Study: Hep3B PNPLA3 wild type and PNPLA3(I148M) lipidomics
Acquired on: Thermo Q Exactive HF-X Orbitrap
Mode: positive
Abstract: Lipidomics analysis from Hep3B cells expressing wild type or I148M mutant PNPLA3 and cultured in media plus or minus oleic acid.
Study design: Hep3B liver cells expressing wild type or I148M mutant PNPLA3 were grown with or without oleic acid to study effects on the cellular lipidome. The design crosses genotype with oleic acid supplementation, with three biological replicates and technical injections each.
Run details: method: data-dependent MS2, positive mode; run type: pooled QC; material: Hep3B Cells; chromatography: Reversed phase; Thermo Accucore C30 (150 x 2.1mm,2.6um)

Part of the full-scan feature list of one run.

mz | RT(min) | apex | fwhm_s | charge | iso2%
986.886 | 13.15 | 2.1e5 | 6 | - | -
684.556 | 13.16 | 2.7e6 | 9 | 1 | 17
787.689 | 13.16 | 2.8e5 | 12 | - | -
786.532 | 13.16 | 3.4e5 | 12 | 1 | -
1599.210 | 13.16 | 2.2e5 | 5 | - | -
707.541 | 13.17 | 1.9e5 | 6 | - | -
703.574 | 13.17 | 1.8e5 | 5 | - | -
689.511 | 13.18 | 2.7e5 | 8 | 1 | -
642.517 | 13.18 | 1.8e5 | 3 | - | -
824.556 | 13.19 | 2.6e5 | 12 | - | -
712.587 | 13.20 | 4.3e5 | 8 | 1 | -
754.615 | 13.21 | 2.3e5 | 11 | - | -
830.638 | 13.21 | 2.0e5 | 13 | - | -
302.795 | 13.22 | 1.9e5 | 1 | - | -
550.628 | 13.23 | 3.9e5 | 10 | - | -
812.543 | 13.24 | 2.4e5 | 13 | - | -
630.553 | 13.24 | 2.4e5 | 8 | - | -
804.574 | 13.24 | 1.8e5 | 16 | 1 | -
794.605 | 13.25 | 2.2e5 | 8 | - | -
1506.137 | 13.25 | 1.9e5 | 6 | - | -
551.631 | 13.25 | 1.8e5 | 10 | - | -
767.539 | 13.26 | 3.1e5 | 7 | - | -
824.615 | 13.27 | 2.5e5 | 27 | - | -
760.666 | 13.28 | 1.8e5 | 8 | - | -
1488.099 | 13.28 | 5.5e5 | 5 | 1 | 47
809.651 | 13.28 | 4.3e5 | 12 | 1 | -
750.521 | 13.29 | 2.2e5 | 9 | - | -
1335.850 | 13.29 | 2.0e5 | 6 | 1 | -
1534.099 | 13.29 | 1.9e5 | 6 | - | -
591.534 | 13.29 | 1.8e5 | 8 | - | -
766.535 | 13.30 | 6.5e5 | 8 | - | -
738.657 | 13.30 | 2.2e5 | 8 | - | -
788.519 | 13.31 | 2.6e5 | 8 | - | -
1148.767 | 13.31 | 2.0e5 | 7 | 1 | -
1482.903 | 13.32 | 2.4e5 | 6 | 1 | 41
631.565 | 13.38 | 1.7e6 | 6 | 1 | 10
818.607 | 13.38 | 4.4e5 | 18 | - | -
908.621 | 13.39 | 9.5e5 | 6 | 1 | 17
891.595 | 13.39 | 4.1e5 | 6 | 1 | -
757.556 | 13.40 | 4.4e5 | 9 | - | -
819.608 | 13.40 | 2.3e5 | 15 | - | -
1279.824 | 13.41 | 3.2e5 | 6 | 1 | -
776.559 | 13.42 | 1.7e6 | 8 | 1 | -
756.553 | 13.44 | 9.4e5 | 9 | - | -
758.221 | 13.45 | 2.5e6 | 12 | 1 | 60
1106.755 | 13.47 | 2.1e5 | 7 | 1 | -
523.472 | 13.48 | 8.5e5 | 6 | 1 | 7
627.534 | 13.48 | 7.0e5 | 2 | 1 | -
745.621 | 13.48 | 6.7e5 | 15 | 1 | -
577.519 | 13.48 | 2.6e5 | 2 | - | -
573.900 | 13.48 | 2.0e5 | 2 | - | -
1530.143 | 13.48 | 1.7e5 | 3 | 1 | -
558.509 | 13.49 | 1.1e6 | 5 | 1 | 8
806.568 | 13.49 | 3.9e5 | 7 | 1 | -
563.464 | 13.50 | 1.2e6 | 5 | 1 | 9
586.540 | 13.50 | 8.5e5 | 6 | 1 | -
1103.939 | 13.50 | 3.6e5 | 5 | 1 | 34
579.438 | 13.50 | 2.2e5 | 5 | 1 | -
1129.955 | 13.51 | 4.1e5 | 5 | 1 | 38
285.242 | 13.55 | 8.7e5 | 8 | 1 | -
1156.974 | 13.55 | 4.4e5 | 7 | - | -
1080.739 | 13.56 | 3.6e5 | 7 | 1 | -
598.540 | 13.56 | 2.6e5 | 10 | - | -
612.556 | 13.57 | 1.9e6 | 10 | - | -
549.487 | 13.57 | 1.8e6 | 10 | - | -
605.454 | 13.57 | 4.5e5 | 9 | 1 | 13
1155.970 | 13.58 | 5.9e5 | 7 | - | -
862.631 | 13.58 | 4.4e5 | 14 | 1 | -
589.480 | 13.58 | 2.4e6 | 10 | 1 | -
1157.977 | 13.58 | 1.8e5 | 7 | 1 | -
639.495 | 13.59 | 9.8e5 | 7 | 1 | 10
613.559 | 13.59 | 7.8e5 | 9 | 1 | -
550.491 | 13.59 | 6.2e5 | 10 | - | -
820.584 | 13.60 | 1.1e6 | 8 | 1 | -
617.514 | 13.61 | 3.5e5 | 5 | 1 | -
634.540 | 13.62 | 1.6e6 | 6 | 1 | 9
662.569 | 13.62 | 8.1e5 | 7 | 1 | 12
361.273 | 13.62 | 2.2e5 | 8 | - | -
655.469 | 13.62 | 2.1e5 | 7 | - | -
313.273 | 13.63 | 1.1e6 | 14 | 1 | -
655.565 | 13.63 | 1.8e5 | 10 | 1 | -
625.519 | 13.63 | 1.7e5 | 6 | 1 | -
758.569 | 13.64 | 2.8e6 | 10 | 1 | -
796.583 | 13.64 | 2.3e6 | 12 | 1 | -
665.511 | 13.64 | 1.6e6 | 8 | 1 | 14
311.258 | 13.64 | 1.4e6 | 15 | 1 | 4
718.574 | 13.64 | 1.2e6 | 15 | 1 | -
617.549 | 13.64 | 3.7e5 | 8 | 1 | -
709.515 | 13.64 | 1.7e5 | 72 | - | -
688.587 | 13.65 | 1.3e6 | 8 | 1 | -
643.529 | 13.65 | 7.3e5 | 7 | 1 | 13
524.540 | 13.65 | 5.6e5 | 6 | 1 | -
777.610 | 13.65 | 5.3e5 | 14 | - | -
653.550 | 13.65 | 3.6e5 | 8 | 1 | -
674.571 | 13.66 | 1.8e5 | 7 | 1 | -
681.484 | 13.66 | 4.4e5 | 9 | 1 | -
575.503 | 13.67 | 1.7e6 | 14 | 1 | 11
339.289 | 13.67 | 1.6e6 | 18 | 1 | 4
744.590 | 13.67 | 1.4e6 | 13 | - | -
702.542 | 13.67 | 7.3e5 | 9 | 1 | -
797.653 | 13.67 | 3.8e5 | 14 | 1 | -
592.537 | 13.67 | 3.5e5 | 8 | - | -
593.513 | 13.67 | 2.3e5 | 14 | 1 | -
629.550 | 13.68 | 2.4e6 | 7 | 1 | -
837.619 | 13.68 | 6.6e5 | 13 | - | -
792.550 | 13.68 | 5.5e5 | 7 | 1 | -
1540.131 | 13.68 | 3.4e5 | 4 | 1 | 49
1544.161 | 13.68 | 2.0e5 | 7 | 1 | 57
1502.115 | 13.68 | 2.0e5 | 5 | 1 | 55
814.622 | 13.69 | 1.6e6 | 14 | 1 | -
591.534 | 13.70 | 8.0e5 | 9 | - | -
745.593 | 13.70 | 6.2e5 | 13 | - | -
728.559 | 13.70 | 4.9e5 | 10 | 1 | 13
773.579 | 13.70 | 4.5e5 | 7 | - | -
1132.771 | 13.70 | 4.2e5 | 6 | 1 | 26
754.535 | 13.70 | 2.0e5 | 7 | - | -
780.933 | 13.71 | 1.9e5 | 16 | - | -
708.511 | 13.72 | 3.6e5 | 75 | - | -
691.527 | 13.74 | 4.5e5 | 7 | 1 | 18
714.603 | 13.74 | 4.5e5 | 7 | - | -
669.545 | 13.74 | 3.0e5 | 7 | 1 | -
1181.986 | 13.75 | 4.1e5 | 13 | 1 | -
686.572 | 13.77 | 1.1e6 | 7 | 1 | -
715.606 | 13.77 | 2.5e5 | 7 | - | -
638.572 | 13.80 | 2.4e6 | 14 | 1 | 11
624.556 | 13.80 | 2.8e5 | 14 | 1 | -
1208.002 | 13.81 | 5.7e5 | 5 | 1 | 37
631.470 | 13.81 | 5.7e5 | 14 | 1 | 14
652.588 | 13.81 | 2.2e5 | 14 | 1 | -
794.606 | 13.81 | 4.2e5 | 19 | 1 | -
822.598 | 13.82 | 6.7e5 | 9 | 1 | -
752.559 | 13.84 | 1.8e6 | 7 | 1 | 13
782.569 | 13.89 | 1.7e6 | 8 | 1 | -
820.622 | 13.89 | 3.0e5 | 24 | - | -
550.555 | 13.90 | 2.9e5 | 7 | 1 | -
1106.756 | 13.91 | 2.8e5 | 6 | 1 | 29
588.532 | 13.92 | 5.2e5 | 6 | 1 | 9
566.550 | 13.93 | 9.9e5 | 6 | 1 | 9
723.601 | 13.93 | 3.2e5 | 68 | - | -
824.614 | 13.93 | 2.9e5 | 19 | 1 | -
264.268 | 13.93 | 1.8e5 | 6 | 1 | -
842.590 | 13.93 | 1.7e5 | 12 | - | -
548.540 | 13.94 | 2.0e6 | 6 | 1 | -
778.575 | 13.94 | 3.3e5 | 8 | 1 | 13
747.609 | 13.95 | 9.1e5 | 32 | - | -
720.589 | 13.95 | 7.0e5 | 26 | - | -
313.273 | 13.95 | 3.2e5 | 7 | 1 | -
337.273 | 13.96 | 4.6e5 | 7 | 1 | -
821.625 | 13.96 | 1.9e5 | 24 | 1 | -
721.593 | 13.97 | 3.2e5 | 28 | - | -
619.530 | 13.99 | 1.8e5 | 7 | 1 | -
746.605 | 14.00 | 2.0e6 | 32 | - | -
636.556 | 14.00 | 1.8e6 | 7 | 1 | -
601.519 | 14.00 | 4.2e5 | 7 | 1 | -
641.511 | 14.00 | 1.6e6 | 7 | 1 | -
664.588 | 14.00 | 9.9e5 | 6 | - | -
657.485 | 14.00 | 3.4e5 | 7 | 1 | 13
748.613 | 14.00 | 2.0e5 | 24 | - | -
1237.814 | 14.04 | 1.8e5 | 6 | 1 | 35
745.657 | 14.06 | 2.0e5 | 45 | - | -
822.599 | 14.09 | 2.7e5 | 8 | - | -
655.566 | 14.14 | 4.7e5 | 7 | 1 | -
846.600 | 14.18 | 7.7e5 | 7 | 1 | -
686.573 | 14.20 | 1.8e5 | 11 | 1 | -
629.550 | 14.20 | 8.9e5 | 8 | 1 | -
792.550 | 14.20 | 2.9e5 | 7 | 1 | -
888.646 | 14.21 | 1.9e5 | 15 | 1 | -
1353.861 | 14.22 | 2.3e5 | 7 | 1 | 31
807.635 | 14.25 | 1.8e5 | 11 | 1 | -
574.555 | 14.27 | 6.6e5 | 6 | 1 | -
592.566 | 14.28 | 4.2e5 | 6 | 1 | 8
759.573 | 14.29 | 3.5e5 | 15 | - | -
848.614 | 14.30 | 2.1e5 | 8 | 1 | -
660.556 | 14.31 | 2.2e5 | 6 | 1 | -
789.533 | 14.31 | 1.9e5 | 4 | - | -
610.539 | 14.32 | 8.3e5 | 5 | 1 | 13
605.583 | 14.34 | 2.1e6 | 6 | 1 | 9
570.547 | 14.34 | 1.0e6 | 6 | 1 | -
299.258 | 14.34 | 7.2e5 | 6 | 1 | -
633.615 | 14.34 | 6.0e5 | 5 | 1 | 16
796.620 | 14.34 | 5.9e5 | 17 | 1 | -
772.621 | 14.34 | 2.0e5 | 23 | - | -
604.578 | 14.34 | 1.9e5 | 4 | - | -
346.333 | 14.35 | 7.5e5 | 5 | 1 | -
820.584 | 14.35 | 6.0e5 | 6 | 1 | -
789.687 | 14.35 | 4.7e5 | 14 | - | -
826.572 | 14.35 | 4.4e5 | 13 | - | -
862.631 | 14.35 | 2.9e5 | 11 | 1 | -
890.662 | 14.35 | 2.6e5 | 13 | - | -
748.682 | 14.35 | 2.0e5 | 42 | - | -
667.526 | 14.35 | 1.8e5 | 7 | - | -
626.513 | 14.35 | 1.8e5 | 4 | - | -
690.602 | 14.35 | 1.8e5 | 5 | - | -
864.646 | 14.35 | 1.5e6 | 19 | - | -
662.571 | 14.35 | 1.0e6 | 6 | 1 | 19
636.555 | 14.35 | 6.9e5 | 7 | 1 | -
681.581 | 14.35 | 4.2e5 | 6 | - | -
762.681 | 14.35 | 2.8e5 | 6 | - | -
781.619 | 14.35 | 2.4e5 | 13 | - | -
363.289 | 14.35 | 1.7e5 | 8 | - | -
